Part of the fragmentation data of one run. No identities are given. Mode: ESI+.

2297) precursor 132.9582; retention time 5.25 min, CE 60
over 25%	68.982, 86.993, 105.003, 119.019
5 to 25%	56.942, 59.930, 91.024, 118.967, 123.014
up to 5%	72.937, 90.948, 100.988, 101.008

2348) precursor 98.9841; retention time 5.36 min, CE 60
over 25%	98.984
up to 5%	62.963, 80.973

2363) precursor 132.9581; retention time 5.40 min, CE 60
over 25%	68.982, 86.993, 105.003, 119.019
5 to 25%	56.942, 59.930, 91.024, 118.967, 123.014
up to 5%	72.937, 90.948, 100.988, 101.008, 104.963, 109.034

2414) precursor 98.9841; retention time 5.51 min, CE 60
over 25%	98.984
up to 5%	62.963, 80.973

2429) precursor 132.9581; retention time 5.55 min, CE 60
over 25%	68.982, 86.993, 105.003, 119.019
5 to 25%	56.942, 59.930, 91.024, 118.967, 123.014
up to 5%	70.998, 98.984, 100.988, 101.008, 109.035

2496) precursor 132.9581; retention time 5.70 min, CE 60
over 25%	68.982, 86.993, 105.003, 119.019
5 to 25%	56.942, 59.930, 91.024, 118.967, 123.014
up to 5%	72.937, 100.988, 101.008, 105.070, 109.035

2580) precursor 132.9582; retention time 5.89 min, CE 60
over 25%	68.982, 86.993, 105.003, 119.019
5 to 25%	59.930, 91.024, 118.967, 123.014
up to 5%	56.942, 100.989, 101.008, 105.070, 109.035

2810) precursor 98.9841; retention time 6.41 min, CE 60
over 25%	98.984
up to 5%	62.963, 80.974

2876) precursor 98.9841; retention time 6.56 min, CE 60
over 25%	98.984
up to 5%	62.963, 80.974

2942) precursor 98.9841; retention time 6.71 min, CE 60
over 25%	98.984
up to 5%	62.963, 80.974

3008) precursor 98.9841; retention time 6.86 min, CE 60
over 25%	98.984
up to 5%	62.963, 80.974

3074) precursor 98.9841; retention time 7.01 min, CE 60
over 25%	98.984
up to 5%	62.963, 80.974

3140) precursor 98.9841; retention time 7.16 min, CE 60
over 25%	98.984
up to 5%	62.963, 80.974

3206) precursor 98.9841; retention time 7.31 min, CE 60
over 25%	98.984
up to 5%	62.963, 80.973

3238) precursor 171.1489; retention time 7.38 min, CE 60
over 25%	55.935, 82.947, 96.963, 116.966, 126.937, 130.982, 144.997, 159.013
5 to 25%	55.945, 56.942, 63.929, 63.942, 64.936, 72.937, 80.945, 81.953, 98.942, 98.956, 99.963, 114.972, 117.946, 128.951, 140.952, 144.948, 158.963
up to 5%	90.948, 105.935, 112.967, 118.943, 119.951, 131.953, 135.956, 142.982, 144.961, 146.961, 156.997

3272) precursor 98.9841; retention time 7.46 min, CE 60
over 25%	98.984
up to 5%	62.963, 80.974

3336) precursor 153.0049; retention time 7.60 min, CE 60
over 25%	56.965, 60.958, 84.960, 88.953, 111.023, 125.039
5 to 25%	58.943, 70.980, 78.997, 88.990, 93.013, 97.008, 102.970, 106.963, 107.001
up to 5%	57.935, 60.987, 65.038, 75.945, 79.054, 93.034, 93.070, 104.948, 120.979, 121.008, 121.017, 139.018

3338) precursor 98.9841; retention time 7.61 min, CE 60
over 25%	98.984
up to 5%	62.963, 80.974

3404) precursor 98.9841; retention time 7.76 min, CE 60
over 25%	98.984
up to 5%	62.963, 80.974

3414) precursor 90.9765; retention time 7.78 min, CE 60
over 25%	52.425, 56.322, 57.517, 58.423, 59.049, 62.876, 63.117, 73.584

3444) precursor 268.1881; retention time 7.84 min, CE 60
over 25%	268.188
5 to 25%	90.977, 115.531, 153.284, 180.778, 209.413

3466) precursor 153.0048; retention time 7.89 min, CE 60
over 25%	56.965, 60.958, 84.960, 88.953, 111.023, 125.039
5 to 25%	70.980, 78.997, 88.991, 93.013, 97.008, 102.970, 106.963, 107.001
up to 5%	57.935, 58.943, 60.987, 65.039, 104.948, 120.980, 121.017, 139.018

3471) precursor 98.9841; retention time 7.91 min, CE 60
over 25%	98.984
up to 5%	62.963, 80.973

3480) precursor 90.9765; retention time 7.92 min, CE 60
over 25%	59.049, 65.039

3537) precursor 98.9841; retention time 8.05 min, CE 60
over 25%	98.984
up to 5%	62.963, 80.974

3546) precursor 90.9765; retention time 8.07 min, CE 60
over 25%	58.961, 59.049, 62.982, 65.038

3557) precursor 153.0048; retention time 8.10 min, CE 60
over 25%	60.958, 84.960, 88.953, 111.023
5 to 25%	56.965, 70.980, 78.997, 88.991, 93.013, 97.008, 102.970, 106.963, 107.001, 125.039
up to 5%	57.935, 58.943, 60.987, 65.039, 75.945, 104.948, 120.980, 121.017, 124.974, 139.018

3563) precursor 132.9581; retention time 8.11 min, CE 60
over 25%	68.982, 86.993, 105.003, 119.019
5 to 25%	59.930, 91.024, 101.008, 118.967, 123.014
up to 5%	56.942, 73.014, 109.034

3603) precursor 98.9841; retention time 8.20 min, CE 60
over 25%	98.984
up to 5%	62.963, 80.973

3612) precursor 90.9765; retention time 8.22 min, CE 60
over 25%	59.049, 65.039, 82.092

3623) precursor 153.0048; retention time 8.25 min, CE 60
over 25%	60.958, 84.960, 88.953, 111.023, 125.039
5 to 25%	56.965, 70.980, 78.997, 88.991, 93.013, 97.008, 102.970, 106.963
up to 5%	57.935, 58.943, 60.987, 65.039, 75.945, 104.948, 107.001, 120.980, 121.017, 124.974, 139.018

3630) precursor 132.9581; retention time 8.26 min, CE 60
over 25%	68.982, 86.993, 105.003, 119.019
5 to 25%	59.930, 91.024, 101.008, 118.967, 123.014
up to 5%	56.942, 73.013, 104.963, 109.035

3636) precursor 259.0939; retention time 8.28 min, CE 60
over 25%	84.960, 172.914, 190.924, 259.094

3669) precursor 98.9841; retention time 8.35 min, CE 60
over 25%	98.984
up to 5%	62.963, 80.974

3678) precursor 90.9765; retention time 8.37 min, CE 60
over 25%	59.049, 65.039, 85.034

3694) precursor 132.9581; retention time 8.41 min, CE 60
over 25%	68.982, 86.993, 105.003, 119.019
5 to 25%	56.942, 59.930, 91.024, 101.008, 118.967, 123.014
up to 5%	72.937, 73.013, 104.963

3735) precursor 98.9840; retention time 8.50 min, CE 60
over 25%	98.984
up to 5%	62.963, 80.973

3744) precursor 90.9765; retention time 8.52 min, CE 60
over 25%	58.961, 59.049, 62.982, 65.038, 75.077

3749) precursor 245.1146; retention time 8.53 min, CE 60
over 25%	245.114
5 to 25%	61.036, 70.019, 70.065, 120.081, 171.014, 200.802, 220.826

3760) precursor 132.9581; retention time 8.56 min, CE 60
over 25%	68.982, 86.993, 105.003, 119.019
5 to 25%	56.942, 59.930, 91.024, 101.008, 118.967, 123.014
up to 5%	70.998, 72.937, 73.013, 90.947, 104.963, 109.035

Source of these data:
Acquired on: Thermo Q Exactive Orbitrap
Study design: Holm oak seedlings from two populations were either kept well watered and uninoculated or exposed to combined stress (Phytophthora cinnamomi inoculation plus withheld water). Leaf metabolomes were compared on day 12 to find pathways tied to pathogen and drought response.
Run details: material: cytokinins mix; run type: standard; method: positive mode; chromatography: Reversed phase; ACQUITY UPLC BEH C18 (100 x 2.1mm,1.7um)
Title: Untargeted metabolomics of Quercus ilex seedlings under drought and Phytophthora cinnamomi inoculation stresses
